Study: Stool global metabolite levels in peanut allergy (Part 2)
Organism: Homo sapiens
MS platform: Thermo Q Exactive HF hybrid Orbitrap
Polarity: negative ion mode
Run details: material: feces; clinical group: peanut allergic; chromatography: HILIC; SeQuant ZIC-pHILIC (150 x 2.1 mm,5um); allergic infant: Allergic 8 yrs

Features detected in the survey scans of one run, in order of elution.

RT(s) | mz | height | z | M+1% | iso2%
3 | 299.2590 | 6.7e4 | - | - | -
3 | 136.0759 | 6.4e4 | - | - | -
3 | 143.0344 | 5.1e4 | - | - | -
3 | 144.0448 | 4.8e4 | - | - | -
3 | 135.0654 | 4.4e4 | - | - | -
3 | 239.0772 | 4.1e4 | - | - | -
5 | 112.9634 | 8.2e4 | - | - | -
5 | 181.0710 | 5.4e4 | - | - | -
6 | 205.0349 | 1.6e5 | - | - | -
6 | 179.0552 | 4.9e4 | - | - | -
6 | 143.0704 | 4.7e4 | - | - | -
6 | 89.2230 | 4.3e4 | - | - | -
7 | 125.0349 | 2.7e5 | - | - | -
7 | 124.0397 | 2.7e5 | - | - | -
7 | 135.0445 | 2.4e5 | 1 | 9 | -
7 | 199.1699 | 2.2e5 | 1 | 12 | -
7 | 165.0402 | 1.9e5 | 1 | 3 | 5
7 | 233.1041 | 1.7e5 | 1 | 5 | -
7 | 122.0241 | 1.6e5 | - | - | -
7 | 146.0241 | 1.6e5 | - | - | -
7 | 151.0395 | 1.3e5 | - | - | -
7 | 279.2329 | 1.1e5 | - | - | -
7 | 227.2014 | 1.1e5 | 1 | 13 | -
7 | 94.0288 | 1.1e5 | - | - | -
7 | 71.0128 | 1.0e5 | - | - | -
7 | 131.0344 | 1.0e5 | - | - | -
7 | 239.0592 | 9.6e4 | - | - | -
7 | 150.0552 | 8.5e4 | - | - | -
7 | 193.0711 | 8.2e4 | - | - | -
7 | 110.0240 | 7.8e4 | - | - | -
7 | 100.0396 | 7.2e4 | - | - | -
7 | 135.0656 | 7.0e4 | - | - | -
7 | 142.0503 | 6.8e4 | - | - | -
7 | 95.0242 | 6.5e4 | - | - | -
7 | 199.0758 | 6.4e4 | - | - | -
7 | 108.0447 | 6.4e4 | - | - | -
7 | 138.0554 | 6.2e4 | - | - | -
7 | 160.0613 | 6.1e4 | - | - | -
7 | 114.0188 | 6.1e4 | - | - | -
7 | 313.0784 | 5.9e4 | - | - | -
7 | 148.0431 | 5.4e4 | - | - | -
7 | 96.0080 | 5.4e4 | - | - | -
7 | 137.1038 | 4.3e4 | - | - | -
7 | 109.0287 | 4.1e4 | - | - | -
7 | 165.0552 | 4.0e4 | - | - | -
7 | 149.0599 | 3.9e4 | - | - | -
9 | 171.1385 | 2.0e5 | - | - | -
9 | 85.0284 | 1.3e5 | - | - | -
9 | 128.0346 | 1.2e5 | - | - | -
9 | 129.0913 | 1.1e5 | - | - | -
9 | 164.0712 | 1.0e5 | - | - | -
9 | 233.1544 | 1.0e5 | 1 | 14 | -
9 | 128.0710 | 9.3e4 | - | - | -
9 | 215.0094 | 8.9e4 | - | - | -
9 | 74.0237 | 8.3e4 | - | - | -
9 | 109.0399 | 6.1e4 | - | - | -
9 | 86.0237 | 5.8e4 | - | - | -
9 | 136.0397 | 5.1e4 | - | - | -
9 | 83.0128 | 4.4e4 | - | - | -
9 | 126.0555 | 4.0e4 | - | - | -
10 | 89.0081 | 2.3e5 | - | - | -
10 | 112.0397 | 4.6e4 | - | - | -
10 | 137.0350 | 4.1e4 | - | - | -
14 | 84.9897 | 5.5e4 | - | - | -
15 | 116.9277 | 1.4e5 | - | - | -
17 | 89.0387 | 1.6e5 | - | - | -
17 | 129.0914 | 5.3e4 | - | - | -
18 | 93.0003 | 9.9e4 | - | - | -
18 | 128.0346 | 4.9e4 | - | - | -
21 | 103.0393 | 4.3e4 | - | - | -
23 | 234.1689 | 9.3e4 | - | - | -
26 | 93.0179 | 5.1e4 | - | - | -
27 | 92.0335 | 4.7e4 | - | - | -
27 | 135.0445 | 4.0e4 | - | - | -
32 | 89.0080 | 6.2e4 | - | - | -
32 | 102.0551 | 4.3e4 | - | - | -
33 | 103.9980 | 5.8e4 | - | - | -
35 | 122.9668 | 1.6e5 | - | - | -
37 | 129.0915 | 4.2e4 | - | - | -
39 | 125.0349 | 4.8e4 | - | - | -
41 | 174.9854 | 4.4e4 | - | - | -
44 | 162.9595 | 1.6e5 | - | - | -
46 | 87.0077 | 6.1e4 | - | - | -
53 | 116.9277 | 5.2e4 | - | - | -
60 | 89.0385 | 5.0e4 | - | - | -
60 | 109.0398 | 4.6e4 | - | - | -
62 | 103.9980 | 5.7e4 | - | - | -
62 | 80.9641 | 4.9e4 | - | - | -
66 | 101.0234 | 5.6e4 | - | - | -
66 | 89.0083 | 4.9e4 | - | - | -
69 | 93.0178 | 4.0e4 | - | - | -
71 | 80.0107 | 5.5e4 | - | - | -
73 | 106.0401 | 2.7e5 | - | - | -
74 | 130.0866 | 1.2e5 | - | - | -
74 | 109.0399 | 4.3e4 | - | - | -
75 | 93.0178 | 5.1e4 | - | - | -
78 | 87.0077 | 5.0e4 | - | - | -
79 | 92.0206 | 9.9e4 | - | - | -
79 | 93.0178 | 6.0e4 | - | - | -
79 | 89.0388 | 4.2e4 | - | - | -
